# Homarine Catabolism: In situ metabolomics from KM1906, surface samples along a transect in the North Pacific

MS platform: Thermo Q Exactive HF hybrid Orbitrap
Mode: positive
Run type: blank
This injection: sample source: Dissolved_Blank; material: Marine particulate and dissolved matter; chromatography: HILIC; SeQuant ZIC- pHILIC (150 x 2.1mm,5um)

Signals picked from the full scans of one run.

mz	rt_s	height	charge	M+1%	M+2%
479.864	711	2.5e4	-	-	-
477.869	711	2.3e4	-	-	-
360.852	711	2.0e4	-	-	-
456.883	711	2.0e4	-	-	-
413.872	711	1.9e4	-	-	-
357.099	711	1.6e4	-	-	-
294.877	712	2.2e4	-	-	-
210.197	712	1.6e4	-	-	-
73.040	712	1.5e4	-	-	-
139.075	713	1.6e4	-	-	-
321.914	713	1.4e4	-	-	-
201.033	714	3.1e4	-	-	-
66.035	714	1.7e4	-	-	-
316.955	715	2.6e4	-	-	-
274.932	715	1.9e4	-	-	-
148.061	716	5.7e4	-	-	-
130.134	716	1.7e4	-	-	-
313.984	716	1.5e4	-	-	-
234.911	716	1.5e4	-	-	-
478.866	717	6.9e4	-	-	-
294.972	717	5.9e4	-	-	-
117.103	717	2.1e4	-	-	-
417.847	717	1.9e4	-	-	-
315.921	718	3.9e4	-	-	-
133.061	718	2.0e4	-	-	-
136.062	718	1.6e4	-	-	-
268.893	718	2.5e4	-	-	-
183.975	718	1.8e4	-	-	-
129.957	718	1.6e4	-	-	-
227.289	718	1.5e4	-	-	-
130.050	718	1.4e4	-	-	-
275.928	719	4.9e4	-	-	-
280.900	719	3.5e4	-	-	-
253.946	719	1.7e4	-	-	-
314.147	719	1.4e4	-	-	-
574.853	720	1.8e4	-	-	-
314.886	721	1.9e4	-	-	-
111.039	721	1.7e4	-	-	-
480.862	721	1.6e4	-	-	-
288.290	721	1.6e4	-	-	-
105.043	722	6.4e4	-	-	-
552.871	722	3.7e4	-	-	-
261.952	722	1.9e4	-	-	-
106.972	722	1.8e4	-	-	-
124.042	722	1.6e4	-	-	-
356.280	722	1.5e4	-	-	-
169.086	722	1.5e4	-	-	-
141.074	723	2.3e4	-	-	-
202.934	723	1.5e4	-	-	-
354.939	724	2.3e4	-	-	-
159.077	725	2.3e4	-	-	-
140.107	725	1.6e4	-	-	-
299.943	725	1.6e4	-	-	-
358.877	726	2.9e4	-	-	-
198.085	726	2.2e4	-	-	-
476.815	726	1.5e4	-	-	-
547.916	726	1.4e4	-	-	-
176.103	727	3.2e4	-	-	-
322.867	727	2.0e4	-	-	-
130.061	727	1.5e4	-	-	-
124.041	728	1.7e4	-	-	-
199.991	729	1.7e4	-	-	-
234.918	731	7.2e4	-	-	-
178.009	731	4.1e4	-	-	-
318.896	731	1.8e4	-	-	-
202.922	732	7.1e4	-	-	-
120.973	732	1.7e4	-	-	-
204.931	732	1.6e4	-	-	-
298.909	732	1.5e4	-	-	-
176.139	732	1.4e4	-	-	-
134.045	733	6.0e4	-	-	-
274.894	733	3.3e4	-	-	-
422.869	733	3.1e4	-	-	-
340.867	733	1.6e4	-	-	-
139.050	733	1.5e4	-	-	-
142.948	734	1.7e4	-	-	-
212.033	734	1.6e4	-	-	-
127.112	734	1.5e4	-	-	-
168.946	734	7.6e4	-	-	-
398.913	734	1.9e4	-	-	-
322.910	735	5.3e4	-	-	-
186.944	735	1.9e4	-	-	-
124.041	735	1.5e4	-	-	-
240.918	736	6.9e4	-	-	-
393.958	736	1.5e4	-	-	-
380.859	737	2.2e4	-	-	-
274.910	737	2.1e4	-	-	-
457.880	737	1.9e4	-	-	-
215.088	738	3.8e4	-	-	-
136.950	738	2.4e4	-	-	-
111.117	738	1.5e4	-	-	-
109.065	738	1.4e4	-	-	-
246.099	740	1.5e4	-	-	-
172.097	741	1.6e4	-	-	-
85.051	743	3.8e4	-	-	-
146.092	743	1.4e4	-	-	-
545.111	744	2.8e4	-	-	-
238.107	744	2.3e4	-	-	-
629.093	744	2.3e4	-	-	-
505.092	744	1.4e4	-	-	-
477.105	745	3.0e4	-	-	-
398.124	745	3.0e4	-	-	-
460.125	745	2.9e4	-	-	-
455.123	745	2.7e4	-	-	-
649.108	745	2.6e4	-	-	-
111.081	745	1.9e4	-	-	-
272.143	745	1.8e4	-	-	-
113.046	745	1.6e4	-	-	-
106.066	745	1.6e4	-	-	-
73.040	745	1.5e4	-	-	-
483.110	746	7.1e4	-	-	-
433.104	746	4.0e4	-	-	-
462.124	746	2.8e4	-	-	-
115.087	746	2.3e4	-	-	-
153.128	746	1.6e4	-	-	-
126.092	746	1.5e4	-	-	-
170.154	746	1.5e4	-	-	-
211.042	747	5.8e4	-	-	-
417.126	747	2.2e4	-	-	-
495.116	747	2.1e4	-	-	-
499.185	747	2.1e4	-	-	-
112.095	747	1.8e4	-	-	-
673.096	747	1.8e4	-	-	-
459.095	747	1.6e4	-	-	-
142.996	747	1.5e4	-	-	-
588.234	748	6.1e4	-	-	-
77.039	748	3.0e4	-	-	-
627.145	748	2.1e4	-	-	-
227.293	748	2.0e4	-	-	-
725.344	748	1.7e4	-	-	-
101.079	748	1.6e4	-	-	-
185.154	748	1.6e4	-	-	-
370.184	748	1.5e4	-	-	-
329.979	748	1.4e4	-	-	-
543.162	749	6.7e4	-	-	-
730.299	749	6.1e4	-	-	-
216.095	749	5.1e4	-	-	-
726.347	749	4.7e4	-	-	-
268.250	749	3.5e4	-	-	-
520.176	749	2.9e4	-	-	-
418.160	749	2.1e4	-	-	-
208.050	749	1.8e4	-	-	-
204.979	749	1.8e4	-	-	-
314.147	749	1.8e4	-	-	-
117.066	749	1.7e4	-	-	-
435.105	749	1.7e4	-	-	-
289.248	749	1.5e4	-	-	-
157.122	749	1.5e4	-	-	-
97.051	749	1.5e4	-	-	-
400.222	749	5.6e4	-	-	-
515.163	749	5.6e4	-	-	-
337.153	749	4.8e4	-	-	-
374.195	749	4.3e4	-	-	-
375.139	749	4.1e4	-	-	-
333.039	749	3.1e4	-	-	-
755.044	749	2.5e4	-	-	-
392.116	749	2.2e4	-	-	-
537.146	749	2.2e4	-	-	-
815.285	749	2.0e4	-	-	-
107.061	749	1.9e4	-	-	-
659.196	749	1.9e4	-	-	-
146.092	749	1.8e4	-	-	-
357.099	749	1.8e4	-	-	-
151.097	749	1.7e4	-	-	-
159.022	749	1.7e4	-	-	-
106.053	749	1.5e4	-	-	-
202.033	750	3.6e4	-	-	-
172.097	750	1.6e4	-	-	-
243.059	751	5.1e4	-	-	-
224.014	751	3.4e4	-	-	-
565.138	751	2.0e4	-	-	-
527.187	751	2.0e4	-	-	-
346.066	751	1.9e4	-	-	-
170.154	751	1.7e4	-	-	-
284.295	751	1.5e4	-	-	-
311.057	752	6.0e4	-	-	-
89.042	752	2.6e4	-	-	-
548.165	752	2.3e4	-	-	-
481.120	752	2.1e4	-	-	-
374.137	752	2.1e4	-	-	-
227.081	752	1.8e4	-	-	-
329.280	752	1.8e4	-	-	-
102.046	752	1.8e4	-	-	-
136.076	752	1.7e4	-	-	-
340.349	752	1.7e4	-	-	-
369.135	752	1.6e4	-	-	-
241.004	752	1.5e4	-	-	-
228.998	753	5.9e4	-	-	-
265.041	753	3.2e4	-	-	-
593.133	753	3.1e4	-	-	-
226.047	753	2.3e4	-	-	-
110.060	753	2.1e4	-	-	-
252.046	753	1.7e4	-	-	-
227.289	753	1.5e4	-	-	-
383.010	753	1.5e4	-	-	-
353.936	753	1.4e4	-	-	-
60.058	754	5.8e4	-	-	-
544.214	754	5.3e4	-	-	-
264.007	754	2.6e4	-	-	-
242.025	754	2.3e4	-	-	-
116.127	754	1.8e4	-	-	-
144.081	754	1.5e4	-	-	-
202.180	754	1.4e4	-	-	-
570.147	755	2.0e4	-	-	-
361.028	755	1.9e4	-	-	-
360.181	755	1.8e4	-	-	-
166.065	755	1.5e4	-	-	-
190.057	756	5.2e4	-	-	-
124.041	756	1.7e4	-	-	-
258.021	757	3.4e4	-	-	-
171.102	757	1.5e4	-	-	-
332.186	757	1.5e4	-	-	-
411.000	757	1.4e4	-	-	-
172.024	758	3.5e4	-	-	-
293.031	758	2.9e4	-	-	-
232.968	758	2.8e4	-	-	-
273.986	758	2.2e4	-	-	-
178.123	758	1.6e4	-	-	-
153.128	758	1.6e4	-	-	-
236.039	759	2.3e4	-	-	-
393.958	759	1.5e4	-	-	-
278.969	760	2.4e4	-	-	-
194.006	760	1.9e4	-	-	-
121.101	760	1.8e4	-	-	-
412.942	760	1.6e4	-	-	-
215.988	761	3.0e4	-	-	-
227.290	761	1.7e4	-	-	-
396.395	761	1.5e4	-	-	-
122.007	762	3.0e4	-	-	-
92.071	762	2.1e4	-	-	-
204.033	763	3.1e4	-	-	-
129.091	763	1.5e4	-	-	-
338.870	763	3.6e4	-	-	-
183.102	763	1.8e4	-	-	-
151.097	764	1.8e4	-	-	-
71.050	764	1.4e4	-	-	-
272.143	764	1.4e4	-	-	-
202.180	765	1.8e4	-	-	-
136.062	765	1.7e4	-	-	-
219.936	765	1.6e4	-	-	-
106.972	766	2.0e4	-	-	-
438.829	766	1.9e4	-	-	-
360.852	766	1.5e4	-	-	-
117.066	766	1.4e4	-	-	-
416.847	767	2.8e4	-	-	-
78.956	769	3.0e4	-	-	-
470.938	769	1.9e4	-	-	-
96.958	770	6.6e4	-	-	-
212.936	770	1.7e4	-	-	-
212.033	770	1.6e4	-	-	-
174.113	770	1.6e4	-	-	-
240.918	771	6.1e4	-	-	-
380.859	771	2.0e4	-	-	-
185.117	771	1.8e4	-	-	-
140.107	771	1.6e4	-	-	-
547.916	771	1.5e4	-	-	-
203.956	772	6.4e4	-	-	-
378.863	772	4.5e4	-	-	-
482.837	772	2.3e4	-	-	-
316.955	772	2.1e4	-	-	-
211.169	772	1.5e4	-	-	-
106.053	772	1.5e4	-	-	-
172.097	772	1.5e4	-	-	-
84.058	773	1.9e4	-	-	-
288.290	774	1.5e4	-	-	-
357.880	775	2.1e4	-	-	-
477.869	775	2.1e4	-	-	-
202.934	775	1.9e4	-	-	-
458.913	775	1.5e4	-	-	-
322.867	776	2.0e4	-	-	-
169.086	776	1.6e4	-	-	-
109.065	777	1.9e4	-	-	-
274.894	778	2.7e4	-	-	-
480.862	778	2.2e4	-	-	-
375.887	778	2.2e4	-	-	-
300.977	778	2.1e4	-	-	-
301.885	778	1.6e4	-	-	-
124.041	778	1.5e4	-	-	-
275.928	779	3.7e4	-	-	-
315.921	779	3.7e4	-	-	-
334.090	779	1.6e4	-	-	-
435.951	779	1.6e4	-	-	-
353.906	780	2.3e4	-	-	-
93.045	780	2.1e4	-	-	-
198.950	780	1.7e4	-	-	-
314.886	780	1.7e4	-	-	-
129.091	780	1.7e4	-	-	-
84.045	780	1.5e4	-	-	-
141.074	780	1.5e4	-	-	-
140.126	780	1.5e4	-	-	-
280.900	781	3.4e4	-	-	-
299.943	782	1.6e4	-	-	-
181.011	783	1.6e4	-	-	-
124.041	784	1.5e4	-	-	-
274.910	786	2.7e4	-	-	-
198.149	786	1.7e4	-	-	-
358.877	787	1.8e4	-	-	-
452.881	787	1.7e4	-	-	-
193.095	787	1.6e4	-	-	-
574.854	787	1.6e4	-	-	-
105.070	787	1.5e4	-	-	-
471.936	788	1.7e4	-	-	-
506.852	788	1.5e4	-	-	-
115.051	790	1.5e4	-	-	-
212.165	790	1.4e4	-	-	-
478.866	791	7.0e4	-	-	-
556.843	791	2.2e4	-	-	-
191.988	791	1.8e4	-	-	-
129.957	791	1.7e4	-	-	-
268.893	792	3.1e4	-	-	-
198.965	792	1.5e4	-	-	-
181.011	795	2.3e4	-	-	-
124.041	795	1.5e4	-	-	-
502.881	796	1.8e4	-	-	-
382.877	797	6.4e4	-	-	-
404.859	797	1.8e4	-	-	-
76.076	797	1.5e4	-	-	-
416.862	797	1.5e4	-	-	-
139.050	797	1.5e4	-	-	-
402.885	798	3.8e4	-	-	-
195.088	800	1.8e4	-	-	-
596.879	800	1.5e4	-	-	-
395.920	801	4.2e4	-	-	-
296.918	801	1.7e4	-	-	-
323.910	801	1.6e4	-	-	-
109.065	801	1.6e4	-	-	-
139.075	801	1.5e4	-	-	-
334.090	801	1.5e4	-	-	-
186.953	801	1.4e4	-	-	-
422.870	802	4.7e4	-	-	-
398.913	802	2.5e4	-	-	-
210.197	802	1.9e4	-	-	-
381.880	802	1.8e4	-	-	-
107.061	802	1.7e4	-	-	-
106.053	802	1.6e4	-	-	-
380.859	802	1.6e4	-	-	-
278.995	802	1.5e4	-	-	-
202.144	802	1.4e4	-	-	-
186.944	803	2.5e4	-	-	-
70.041	803	2.2e4	-	-	-
97.051	803	2.0e4	-	-	-
218.009	803	2.0e4	-	-	-
106.066	803	1.9e4	-	-	-
504.862	803	1.8e4	-	-	-
369.135	803	1.5e4	-	-	-
396.395	803	1.5e4	-	-	-
200.983	804	5.7e4	-	-	-
244.947	804	2.0e4	-	-	-
301.884	804	1.5e4	-	-	-
144.081	805	2.0e4	-	-	-
115.087	806	1.7e4	-	-	-
72.045	806	1.6e4	-	-	-
73.040	807	1.8e4	-	-	-
166.065	807	1.8e4	-	-	-
142.996	807	1.7e4	-	-	-
170.154	808	1.6e4	-	-	-
268.947	808	1.5e4	-	-	-
219.936	808	1.5e4	-	-	-
212.033	808	1.5e4	-	-	-
135.067	808	1.4e4	-	-	-
399.891	809	6.6e4	-	-	-
136.950	809	3.6e4	-	-	-
479.864	809	3.2e4	-	-	-
133.134	809	1.6e4	-	-	-
108.045	809	1.5e4	-	-	-
333.056	809	1.5e4	-	-	-
241.004	809	1.4e4	-	-	-
475.894	810	3.7e4	-	-	-
620.781	810	1.9e4	-	-	-
170.118	810	1.4e4	-	-	-
358.202	811	1.9e4	-	-	-
357.880	811	1.7e4	-	-	-
547.916	811	1.6e4	-	-	-
560.814	811	1.5e4	-	-	-
318.897	812	1.7e4	-	-	-
367.958	812	1.6e4	-	-	-
343.154	812	1.5e4	-	-	-
222.964	813	4.5e4	-	-	-
304.900	813	3.4e4	-	-	-
120.973	813	2.5e4	-	-	-
582.839	813	2.3e4	-	-	-
476.892	813	2.3e4	-	-	-
321.914	813	2.2e4	-	-	-
178.123	813	1.4e4	-	-	-
344.892	814	1.6e4	-	-	-
130.061	814	1.6e4	-	-	-
81.070	814	1.5e4	-	-	-
126.092	814	1.4e4	-	-	-
401.887	815	6.1e4	-	-	-
77.039	815	2.8e4	-	-	-
99.067	815	2.0e4	-	-	-
518.902	815	1.8e4	-	-	-
183.102	816	2.0e4	-	-	-
457.880	816	2.7e4	-	-	-
460.855	816	2.1e4	-	-	-
124.041	816	1.8e4	-	-	-
600.850	817	2.0e4	-	-	-
322.867	817	1.5e4	-	-	-
353.936	817	1.5e4	-	-	-
473.898	819	2.5e4	-	-	-
